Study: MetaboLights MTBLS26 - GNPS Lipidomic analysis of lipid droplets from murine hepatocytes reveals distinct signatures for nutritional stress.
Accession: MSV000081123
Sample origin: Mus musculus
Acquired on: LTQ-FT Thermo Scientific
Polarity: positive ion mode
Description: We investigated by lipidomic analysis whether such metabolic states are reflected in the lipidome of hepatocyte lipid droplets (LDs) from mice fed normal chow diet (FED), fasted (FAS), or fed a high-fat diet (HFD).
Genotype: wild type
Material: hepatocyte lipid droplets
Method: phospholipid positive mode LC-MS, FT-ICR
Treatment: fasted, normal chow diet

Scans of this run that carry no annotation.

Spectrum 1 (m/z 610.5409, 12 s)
(355.002 100), (313.292 28), (575.377 22), (337.202 14), (593.537 7), (281.155 7), (592.818 7), (267.039 6), (221.119 4), (371.005 4)

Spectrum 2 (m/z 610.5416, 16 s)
(575.385 100), (355.000 99), (313.219 65), (593.221 36), (337.192 33), (542.775 13), (592.237 10), (281.108 8), (458.868 8), (266.975 7)

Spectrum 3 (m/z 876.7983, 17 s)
(577.421 100), (603.464 86), (859.456 63), (602.461 34), (576.408 23), (579.437 22), (578.391 16), (859.977 13), (601.431 10), (575.591 5)

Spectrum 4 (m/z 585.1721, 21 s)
(284.219 100), (567.743 73), (313.246 67), (567.005 46), (549.466 42), (385.216 40), (484.819 32), (402.350 29), (278.224 27), (437.268 26)

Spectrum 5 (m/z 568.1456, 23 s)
(549.378 100), (550.363 77), (485.279 61), (532.420 41), (486.232 36), (284.243 22), (504.322 15), (491.807 15), (436.373 15), (339.227 12)

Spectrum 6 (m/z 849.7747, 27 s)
(576.438 100), (575.468 61), (552.394 32), (550.445 19), (578.554 18), (551.436 16), (577.566 14), (832.296 10), (549.414 10), (832.805 4)

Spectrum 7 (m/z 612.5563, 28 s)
(356.998 100), (577.436 52), (355.070 52), (339.237 46), (313.242 41), (356.026 31), (595.240 18), (595.762 16), (594.522 16), (341.338 16)

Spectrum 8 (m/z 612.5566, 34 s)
(357.099 100), (577.483 90), (313.215 82), (354.960 67), (339.190 58), (355.970 54), (594.903 45), (595.512 23), (341.281 22), (465.375 13)

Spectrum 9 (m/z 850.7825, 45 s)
(577.444 100), (551.410 33), (576.434 24), (833.444 17), (552.500 9), (553.457 7), (575.407 6), (578.443 5), (550.410 5), (579.471 5)

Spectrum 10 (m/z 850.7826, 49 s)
(577.423 100), (551.443 28), (576.458 27), (833.590 13), (553.463 10), (552.437 10), (575.388 8), (578.596 7), (550.486 6), (579.544 5)

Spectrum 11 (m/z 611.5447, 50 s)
(356.050 100), (354.962 84), (576.589 22), (313.292 13), (314.316 12), (594.418 10), (221.180 9), (267.067 8), (268.045 8), (282.130 8)

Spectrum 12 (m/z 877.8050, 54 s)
(578.488 100), (604.525 90), (577.481 62), (860.550 58), (603.462 56), (602.472 15), (580.607 11), (579.619 11), (576.525 10), (606.396 3)

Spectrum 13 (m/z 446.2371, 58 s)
(429.400 100), (387.140 13), (430.194 12), (428.311 6), (305.150 4)

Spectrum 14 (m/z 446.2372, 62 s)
(429.351 100), (430.043 23), (387.082 12), (411.373 5), (342.020 4)

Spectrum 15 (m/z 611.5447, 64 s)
(356.012 100), (354.994 70), (576.506 22), (281.995 11), (594.178 8), (313.367 8), (371.001 7), (337.207 6), (314.377 6), (281.110 6)

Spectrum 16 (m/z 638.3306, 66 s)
(341.292 100), (365.275 60), (621.228 59), (602.377 53), (603.570 44), (339.306 36), (621.880 17), (477.427 13), (184.191 12), (263.273 11)

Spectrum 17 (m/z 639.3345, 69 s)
(341.282 100), (365.245 65), (621.394 39), (603.492 33), (339.338 24), (604.236 20), (404.424 18), (342.290 16), (367.400 12), (364.270 11)

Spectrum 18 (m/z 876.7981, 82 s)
(577.445 100), (603.477 87), (859.592 74), (602.538 42), (576.500 24), (579.406 19), (578.422 17), (575.488 11), (601.474 9), (841.684 8)

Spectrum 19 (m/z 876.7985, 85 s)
(577.446 100), (603.450 83), (859.554 53), (602.475 24), (578.475 22), (579.472 19), (576.422 19), (575.417 9), (601.385 6), (841.659 5)

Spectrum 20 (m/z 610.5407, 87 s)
(354.979 100), (575.417 38), (313.330 35), (337.176 14), (593.219 10), (267.072 5), (281.058 5), (221.110 4), (592.551 4), (370.835 3)

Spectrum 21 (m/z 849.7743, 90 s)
(576.446 100), (575.469 64), (552.394 36), (578.486 29), (551.443 25), (550.435 20), (832.514 17), (549.322 16), (577.509 13), (604.535 5)

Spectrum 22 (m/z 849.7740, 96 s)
(576.419 100), (575.427 62), (552.536 34), (551.443 20), (578.560 20), (550.420 18), (549.452 14), (832.566 12), (577.452 12), (604.524 3)

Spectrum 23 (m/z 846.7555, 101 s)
(573.454 100), (575.416 80), (829.594 67), (549.419 55), (601.414 35), (547.407 22), (811.537 13), (551.552 8), (577.469 8), (572.848 5)

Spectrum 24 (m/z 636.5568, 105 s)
(601.402 100), (619.383 82), (339.345 20), (337.291 18), (263.266 4), (365.054 4), (475.373 4)

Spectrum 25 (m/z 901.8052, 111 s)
(602.476 100), (884.705 83), (601.485 51), (604.439 44), (866.538 17), (603.466 17), (600.506 6), (340.381 4), (883.900 4)

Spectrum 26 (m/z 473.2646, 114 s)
(427.228 100), (438.189 58), (455.217 50), (437.353 49), (404.981 48), (336.812 21), (429.718 19), (368.914 17), (428.005 14), (381.239 10)

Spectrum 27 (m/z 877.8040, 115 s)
(578.537 100), (604.410 93), (577.465 72), (860.636 49), (603.433 37), (579.516 15), (580.554 11), (602.497 8), (842.921 7), (576.491 6)

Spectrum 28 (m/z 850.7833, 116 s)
(577.452 100), (551.403 35), (576.442 24), (833.436 11), (579.557 8), (553.428 8), (575.411 7), (552.484 5), (578.410 3)

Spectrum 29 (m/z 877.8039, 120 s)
(578.425 100), (604.575 80), (577.458 56), (860.624 45), (603.468 45), (579.495 12), (576.547 10), (842.640 9), (580.614 9), (860.116 7)

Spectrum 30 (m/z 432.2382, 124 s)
(387.025 100), (415.311 39), (414.712 27), (280.956 5), (369.274 5), (343.983 4)

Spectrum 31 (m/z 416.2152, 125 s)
(119.125 100), (120.124 55), (296.002 12), (295.050 7), (127.161 7), (133.121 6), (278.063 4), (276.985 4), (134.077 3)

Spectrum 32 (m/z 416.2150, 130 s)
(119.115 100), (120.119 57), (296.037 11), (295.014 8), (127.058 7), (133.063 6), (277.979 5), (134.148 5)

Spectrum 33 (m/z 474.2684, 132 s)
(429.158 100), (415.217 77), (431.265 63), (412.940 48), (439.332 41), (313.137 38), (457.326 35), (406.170 30), (453.730 26), (413.725 24)

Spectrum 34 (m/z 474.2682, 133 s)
(439.198 100), (457.124 75), (431.365 71), (455.973 69), (411.195 62), (429.236 57), (413.327 48), (415.129 42), (427.903 35), (397.099 25)

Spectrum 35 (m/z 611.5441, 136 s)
(355.989 100), (354.960 95), (576.512 27), (593.428 17), (314.158 17), (313.297 14), (371.014 11), (337.270 8), (221.116 8), (371.986 7)

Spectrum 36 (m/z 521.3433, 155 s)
(184.058 100), (503.294 84), (185.041 24), (502.300 7)

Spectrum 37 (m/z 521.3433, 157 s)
(184.073 100), (503.281 79), (185.037 25), (502.317 8)

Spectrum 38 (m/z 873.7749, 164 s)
(856.579 100), (600.486 29), (576.482 17), (602.420 9), (574.573 9), (575.504 8), (599.522 6), (838.592 4)

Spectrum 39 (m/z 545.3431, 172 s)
(184.056 100), (527.306 44), (526.290 37), (185.042 12)

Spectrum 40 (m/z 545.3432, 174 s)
(184.076 100), (526.310 44), (527.273 37), (185.062 10)

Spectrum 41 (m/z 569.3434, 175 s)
(184.099 100), (550.295 66), (551.255 28), (185.041 4)

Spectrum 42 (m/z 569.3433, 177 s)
(184.074 100), (550.300 71), (551.306 30), (185.041 5)

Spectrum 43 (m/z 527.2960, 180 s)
(386.208 100), (385.256 21), (509.128 13)

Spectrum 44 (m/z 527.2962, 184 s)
(386.226 100), (385.277 30), (509.135 21), (508.145 4)

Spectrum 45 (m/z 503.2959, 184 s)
(362.218 100), (485.153 35), (361.269 15), (444.254 11)

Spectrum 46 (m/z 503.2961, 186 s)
(362.229 100), (485.130 44), (361.216 13), (444.299 12), (442.117 4)

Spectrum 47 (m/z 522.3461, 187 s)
(504.255 100), (184.076 37), (185.063 16), (186.057 10), (461.180 5), (502.270 4), (503.262 3)

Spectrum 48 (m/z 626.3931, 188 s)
(568.361 100), (327.205 18), (465.358 16), (566.474 14), (609.151 11), (608.314 11), (493.364 7), (353.176 6), (606.509 5), (437.270 5)

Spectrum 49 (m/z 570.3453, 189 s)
(551.249 100), (184.059 63), (552.298 49), (185.055 18), (509.178 9), (186.063 5)

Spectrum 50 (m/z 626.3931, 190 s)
(568.331 100), (465.405 24), (327.248 20), (566.354 16), (353.253 12), (608.973 11), (591.284 10), (451.346 10), (355.279 9), (493.359 7)

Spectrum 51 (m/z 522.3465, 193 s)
(504.323 100), (184.056 31), (503.368 14), (185.057 12), (186.030 8), (461.137 4), (502.330 4)

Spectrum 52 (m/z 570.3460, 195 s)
(551.310 100), (184.093 38), (552.296 25), (185.065 9), (509.169 7)

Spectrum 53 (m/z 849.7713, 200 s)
(576.425 100), (575.482 67), (552.500 35), (578.412 24), (551.413 23), (550.461 20), (577.441 16), (832.631 15), (549.418 11), (604.559 6)

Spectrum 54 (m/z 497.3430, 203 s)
(479.272 100), (184.050 81), (185.060 24)

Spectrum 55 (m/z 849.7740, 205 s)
(576.442 100), (575.482 50), (552.431 38), (550.411 21), (578.432 20), (551.414 20), (832.473 12), (577.455 12), (549.432 11), (604.484 4)

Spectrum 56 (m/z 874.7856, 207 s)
(601.422 100), (857.613 92), (575.400 70), (577.419 66), (839.727 12), (603.539 7), (856.560 3)

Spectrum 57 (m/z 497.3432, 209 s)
(479.285 100), (184.058 42), (185.040 12)

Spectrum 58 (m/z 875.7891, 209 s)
(858.600 100), (602.435 82), (576.486 58), (578.563 45), (601.441 42), (575.420 29), (577.466 24), (840.695 10), (313.273 4), (604.634 4)

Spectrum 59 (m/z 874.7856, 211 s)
(601.484 100), (857.576 85), (575.409 71), (577.449 59), (839.656 11), (603.596 7), (576.514 4)

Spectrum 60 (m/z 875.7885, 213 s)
(858.556 100), (602.433 83), (576.449 44), (601.451 35), (578.488 31), (577.521 25), (575.390 22), (840.551 10), (604.461 6), (859.125 5)

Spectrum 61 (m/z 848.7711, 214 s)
(575.427 100), (551.452 33), (549.415 24), (577.457 21), (831.489 11), (603.531 4)

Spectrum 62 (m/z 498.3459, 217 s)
(480.279 100), (184.050 21), (185.025 10), (186.062 8), (437.157 8), (478.306 4)

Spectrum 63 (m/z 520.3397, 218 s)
(502.266 100), (184.048 41), (461.176 20), (460.294 4)

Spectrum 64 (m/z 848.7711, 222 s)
(575.421 100), (551.399 39), (577.466 23), (549.380 20), (831.474 9), (574.537 4), (603.597 4)

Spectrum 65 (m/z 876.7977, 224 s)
(577.451 100), (603.438 63), (859.632 49), (602.412 18), (576.494 16), (579.352 12), (578.321 8), (575.544 8), (841.801 4)

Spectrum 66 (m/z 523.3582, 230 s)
(184.053 100), (505.328 89), (185.043 22), (504.350 16)

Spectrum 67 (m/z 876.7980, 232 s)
(577.508 100), (603.461 73), (859.748 60), (579.516 18), (602.488 17), (576.437 11), (578.528 10), (859.155 10), (575.496 6), (841.594 5)

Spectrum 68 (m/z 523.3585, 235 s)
(505.320 100), (184.041 63), (504.389 18), (185.039 13)

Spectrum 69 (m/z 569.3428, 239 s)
(550.265 100), (551.304 45), (184.054 41)

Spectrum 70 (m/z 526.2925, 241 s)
(385.223 100), (508.147 95), (507.385 11), (311.234 7), (293.164 4), (465.233 3)

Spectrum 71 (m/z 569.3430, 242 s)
(550.308 100), (551.298 56), (184.041 35)

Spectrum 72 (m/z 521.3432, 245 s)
(502.316 100), (503.302 97), (184.047 61), (185.057 7)

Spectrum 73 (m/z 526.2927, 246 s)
(508.168 100), (385.204 61), (507.383 22), (311.315 6), (465.307 5), (509.231 4), (293.277 4)

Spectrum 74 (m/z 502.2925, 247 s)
(484.144 100), (361.188 67), (441.190 61), (485.168 50), (459.196 46), (287.186 6), (443.220 5), (269.292 5)

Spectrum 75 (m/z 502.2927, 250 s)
(485.140 100), (484.187 82), (441.195 67), (459.187 55), (361.200 40), (269.208 3), (287.259 3)

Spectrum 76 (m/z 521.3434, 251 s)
(502.284 100), (503.276 76), (184.077 49), (185.064 5)

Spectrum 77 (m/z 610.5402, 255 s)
(355.010 100), (313.204 41), (575.417 39), (337.295 14), (593.386 14), (281.072 10), (221.150 10), (592.501 8), (267.039 8), (339.340 7)

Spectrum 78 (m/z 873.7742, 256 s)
(856.579 100), (600.492 21), (576.543 18), (599.407 9), (575.449 9), (602.515 8), (574.258 5), (838.703 5), (573.405 5), (578.669 4)

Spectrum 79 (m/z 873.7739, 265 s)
(856.597 100), (600.501 20), (576.482 16), (599.483 11), (602.582 7), (575.476 5), (574.379 5), (838.810 4)

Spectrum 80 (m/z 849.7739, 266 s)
(576.443 100), (575.477 63), (552.441 37), (551.456 25), (578.527 24), (550.414 20), (549.376 11), (577.465 11), (832.657 10), (604.568 5)

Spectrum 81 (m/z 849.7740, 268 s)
(576.432 100), (575.411 44), (552.409 29), (551.389 23), (550.412 22), (578.565 19), (549.398 13), (832.502 12), (577.444 10)

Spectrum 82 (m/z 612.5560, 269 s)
(357.090 100), (313.261 60), (544.285 53), (339.164 53), (355.035 50), (594.870 45), (595.509 43), (577.128 42), (356.030 38), (341.256 31)

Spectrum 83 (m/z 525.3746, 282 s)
(507.338 100), (184.053 42), (506.374 25), (185.041 9)

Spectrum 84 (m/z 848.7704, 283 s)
(575.402 100), (551.427 32), (577.427 19), (549.383 18), (831.599 9), (574.422 5), (603.564 4), (313.323 3)

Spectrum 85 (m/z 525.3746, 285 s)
(507.321 100), (184.064 33), (506.338 12), (185.032 8)

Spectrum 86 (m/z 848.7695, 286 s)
(575.423 100), (551.407 35), (577.416 23), (549.381 20), (831.589 10), (603.504 5), (574.475 4)

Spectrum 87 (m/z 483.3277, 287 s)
(465.141 100), (342.273 80), (341.276 12), (466.115 3)

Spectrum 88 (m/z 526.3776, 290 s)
(508.295 100), (465.210 51), (184.073 21), (507.340 11), (185.059 11), (186.063 7), (506.347 5)

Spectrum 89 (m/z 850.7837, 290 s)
(577.449 100), (551.435 29), (576.425 21), (833.587 12), (553.518 8), (552.406 8), (575.413 6), (550.453 5), (526.170 5), (578.406 3)

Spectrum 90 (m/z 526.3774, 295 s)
(508.322 100), (465.196 37), (184.064 19), (185.030 8), (186.063 6), (507.399 4), (506.375 3)

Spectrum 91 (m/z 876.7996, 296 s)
(577.467 100), (603.476 70), (859.604 64), (602.529 27), (576.445 16), (579.470 14), (578.505 10), (575.502 10), (841.645 10), (601.553 4)

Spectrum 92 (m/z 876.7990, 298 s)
(577.416 100), (603.446 83), (859.574 61), (602.509 20), (579.474 17), (576.410 14), (578.453 13), (575.490 11), (841.638 9), (858.860 6)

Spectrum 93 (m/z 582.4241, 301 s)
(524.402 100), (285.283 20), (547.288 19), (463.424 17), (564.573 12), (441.414 10), (565.500 7), (255.198 6), (491.454 4), (523.448 4)

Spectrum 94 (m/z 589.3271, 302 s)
(531.216 100), (572.296 55), (571.492 25), (460.437 15), (259.218 10), (521.229 10), (463.173 10), (491.504 7), (452.675 7), (543.237 5)

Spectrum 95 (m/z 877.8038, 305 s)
(578.468 100), (577.487 66), (604.456 61), (603.485 38), (860.611 28), (580.524 9), (579.577 7), (576.518 6), (526.447 6), (527.268 4)

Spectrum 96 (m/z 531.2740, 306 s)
(235.078 100), (411.104 78), (307.144 59), (133.092 48), (397.097 32), (243.086 29), (279.045 15), (261.048 11), (237.222 10), (220.118 9)

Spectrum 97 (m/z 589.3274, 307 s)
(571.343 100), (572.195 53), (531.176 37), (546.026 13), (521.138 10), (327.182 8), (277.283 8), (259.229 8), (431.368 8), (425.410 7)

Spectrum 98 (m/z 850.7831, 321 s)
(577.419 100), (551.405 36), (576.477 21), (833.397 15), (553.515 8), (575.409 7), (552.379 6), (578.369 5), (550.479 5), (549.432 4)

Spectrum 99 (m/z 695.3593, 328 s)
(575.505 100), (397.238 73), (421.234 72), (627.331 41), (184.143 39), (398.320 36), (576.538 34), (677.336 33), (422.347 27), (423.285 24)

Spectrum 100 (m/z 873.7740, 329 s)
(856.592 100), (600.439 23), (576.462 21), (599.433 12), (602.475 10), (575.315 10), (574.372 7), (856.092 5)

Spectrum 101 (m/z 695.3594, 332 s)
(627.333 100), (575.465 59), (184.165 53), (397.240 41), (421.346 31), (677.439 23), (325.260 21), (576.471 17), (659.382 15), (398.281 10)

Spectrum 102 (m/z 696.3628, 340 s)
(628.259 100), (637.315 90), (627.283 67), (576.520 45), (397.302 42), (577.515 34), (184.197 28), (423.364 26), (678.242 23), (325.193 21)

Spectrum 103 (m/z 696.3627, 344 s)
(397.327 100), (637.354 95), (576.523 85), (577.560 77), (423.266 74), (628.353 61), (627.251 46), (422.341 43), (398.260 43), (679.357 40)

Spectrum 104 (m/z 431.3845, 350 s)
(243.805 100), (173.120 27), (228.154 22), (175.030 17), (226.190 10), (163.100 9), (209.237 9), (362.760 7), (342.941 7), (191.110 6)

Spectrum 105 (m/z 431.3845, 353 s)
(243.896 100), (173.130 32), (228.127 25), (175.017 20), (243.238 20), (163.199 13), (209.107 12), (226.197 10), (131.078 9), (191.158 9)

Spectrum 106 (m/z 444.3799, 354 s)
(376.238 100), (325.331 83), (311.357 79), (427.387 28), (426.389 20), (399.349 16), (376.866 14), (409.406 9), (402.491 7), (308.137 6)

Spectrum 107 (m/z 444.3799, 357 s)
(376.150 100), (325.265 54), (188.134 42), (427.183 23), (426.323 23), (376.722 19), (341.232 9), (187.138 9), (384.045 7), (370.236 7)

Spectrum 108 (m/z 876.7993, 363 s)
(577.465 100), (603.460 85), (859.780 51), (602.479 24), (859.078 19), (579.412 18), (576.490 17), (578.485 11), (575.484 9), (841.739 5)

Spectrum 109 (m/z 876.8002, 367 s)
(577.441 100), (603.441 94), (859.576 60), (602.545 25), (579.494 18), (576.371 17), (575.430 9), (578.487 8), (841.619 8), (601.445 5)

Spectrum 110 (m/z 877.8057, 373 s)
(578.464 100), (604.440 60), (577.472 47), (860.589 40), (603.500 40), (576.444 10), (579.502 10), (580.512 9), (602.521 7), (859.726 7)

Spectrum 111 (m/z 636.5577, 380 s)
(619.473 100), (601.445 92), (339.290 28), (337.254 18), (618.507 8), (495.365 6), (184.105 6), (600.822 4)

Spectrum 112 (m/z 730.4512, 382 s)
(712.543 100), (671.414 57), (184.120 50), (672.536 31), (301.825 28), (409.810 28), (662.177 23), (686.631 23), (435.407 20), (645.040 20)

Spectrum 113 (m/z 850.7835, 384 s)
(577.457 100), (551.423 35), (576.513 18), (833.596 11), (552.487 10), (791.491 8), (575.416 7), (553.467 6), (550.366 4), (549.404 3)

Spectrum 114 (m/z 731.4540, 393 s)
(713.549 100), (714.451 79), (662.795 61), (663.683 37), (490.436 34), (465.172 27), (449.229 22), (600.908 22), (419.042 13), (364.864 11)

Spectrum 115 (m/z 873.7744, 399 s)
(856.600 100), (576.549 22), (600.600 16), (599.635 11), (575.601 10), (574.391 8), (838.725 6), (855.689 4), (573.549 4), (602.524 4)

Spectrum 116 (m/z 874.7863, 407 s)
(601.415 100), (857.607 82), (575.397 64), (577.421 55), (839.614 13), (603.521 6)

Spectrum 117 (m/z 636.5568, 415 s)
(601.417 100), (619.341 87), (337.232 18), (339.303 18), (618.224 8), (184.077 5), (365.229 4)

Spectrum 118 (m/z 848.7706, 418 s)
(575.426 100), (551.426 36), (549.408 20), (577.449 19), (831.536 11), (574.466 5), (603.562 5), (576.471 4)
